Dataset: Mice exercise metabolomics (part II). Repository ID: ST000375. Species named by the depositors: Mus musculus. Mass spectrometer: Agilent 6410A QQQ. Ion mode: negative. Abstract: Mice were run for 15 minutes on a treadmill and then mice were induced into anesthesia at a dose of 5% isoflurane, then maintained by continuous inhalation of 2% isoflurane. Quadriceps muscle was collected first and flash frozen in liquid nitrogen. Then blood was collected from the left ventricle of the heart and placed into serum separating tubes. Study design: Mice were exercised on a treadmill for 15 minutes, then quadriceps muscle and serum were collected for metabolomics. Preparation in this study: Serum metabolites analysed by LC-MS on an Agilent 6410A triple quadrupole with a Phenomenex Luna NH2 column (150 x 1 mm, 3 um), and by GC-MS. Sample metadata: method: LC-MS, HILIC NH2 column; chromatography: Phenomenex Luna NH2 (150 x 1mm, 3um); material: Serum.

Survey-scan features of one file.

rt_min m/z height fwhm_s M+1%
7.09 375.191 1.4e3 22 -
7.09 255.026 1.1e3 14 -
7.11 152.049 1.7e3 13 -
7.11 337.069 1.6e3 15 -
7.11 168.080 1.5e3 22 -
7.12 187.099 1.3e3 10 -
7.12 253.024 1.2e3 13 -
7.12 286.106 1.1e3 23 -
7.14 233.049 2.7e3 28 -
7.14 331.154 1.1e3 13 -
7.14 373.192 1.1e3 12 -
7.14 403.205 1.0e3 29 -
7.16 116.966 2.5e3 76 -
7.16 149.991 2.4e3 9 -
7.16 174.960 1.2e3 34 -
7.17 113.063 1.3e3 55 -
7.17 232.926 1.2e3 48 -
7.17 185.084 1.1e3 10 -
7.19 134.977 1.3e3 36 -
7.21 233.052 2.5e3 40 -
7.21 241.111 1.4e3 11 -
7.22 289.065 3.0e3 26 -
7.22 345.164 1.2e3 16 -
7.24 305.074 1.8e3 16 -
7.24 230.990 1.3e3 36 -
7.24 403.201 1.2e3 19 -
7.26 139.988 2.9e3 19 -
7.26 254.963 1.2e3 51 -
7.26 185.154 1.1e3 36 -
7.27 285.051 1.6e3 16 -
7.27 156.955 1.2e3 34 -
7.29 289.061 3.1e3 12 -
7.29 271.093 2.3e3 15 -
7.29 333.157 1.3e3 14 -
7.31 311.007 1.7e3 14 -
7.32 253.220 2.3e3 67 -
7.32 172.103 1.7e3 19 -
7.32 152.045 1.3e3 25 -
7.32 273.127 1.2e3 19 -
7.32 185.157 1.2e3 23 -
7.34 261.133 1.1e3 19 -
7.36 317.160 1.4e3 12 -
7.37 431.225 1.2e3 44 -
7.39 127.043 1.3e3 33 -
7.39 180.992 1.3e3 6 -
7.39 280.988 1.2e3 84 -
7.41 177.046 2.5e3 43 -
7.41 173.045 1.7e3 39 -
7.42 211.071 1.3e3 9 -
7.42 143.073 1.2e3 13 -
7.42 345.166 1.1e3 6 -
7.42 473.264 1.0e3 15 -
7.42 407.196 1.0e3 18 -
7.44 341.114 1.8e3 40 -
7.44 262.074 1.4e3 15 -
7.44 293.178 1.2e3 13 -
7.44 470.131 1.2e3 13 -
7.46 391.198 1.2e3 13 -
7.47 284.270 1.7e3 87 -
7.47 130.064 1.4e3 6 -
7.47 241.114 1.3e3 7 -
7.47 372.119 1.2e3 9 -
7.47 315.154 1.1e3 21 -
7.47 463.229 1.0e3 23 -
7.49 136.939 1.9e3 29 -
7.49 128.038 1.7e3 42 -
7.51 131.074 2.4e3 21 -
7.51 218.027 1.7e3 19 -
7.51 289.129 1.5e3 64 -
7.51 269.974 1.1e3 20 -
7.51 213.188 1.1e3 27 -
7.52 215.097 1.6e3 6 -
7.52 272.068 1.2e3 14 -
7.52 143.074 1.1e3 4 -
7.54 156.030 2.4e3 26 -
7.54 280.031 1.3e3 25 -
7.54 359.173 1.1e3 18 -
7.56 333.155 1.5e3 20 -
7.56 259.123 1.5e3 13 -
7.56 345.159 1.3e3 18 -
7.56 187.100 1.1e3 22 -
7.56 406.155 1.1e3 26 -
7.57 383.127 2.9e3 10 24
7.57 191.997 2.7e3 26 -
7.57 269.248 1.6e3 51 -
7.57 274.062 1.5e3 41 -
7.57 230.989 1.3e3 40 -
7.57 272.062 1.3e3 10 -
7.57 273.122 1.3e3 19 -
7.57 503.170 1.2e3 19 -
7.57 311.073 1.1e3 18 -
7.57 145.052 1.1e3 15 -
7.59 74.027 3.3e3 19 -
7.59 277.083 3.2e3 10 -
7.59 286.102 2.8e3 30 -
7.59 163.044 2.4e3 16 -
7.59 218.023 1.8e3 8 -
7.59 405.106 1.7e3 37 -
7.59 578.201 1.5e3 25 -
7.59 280.027 1.1e3 11 -
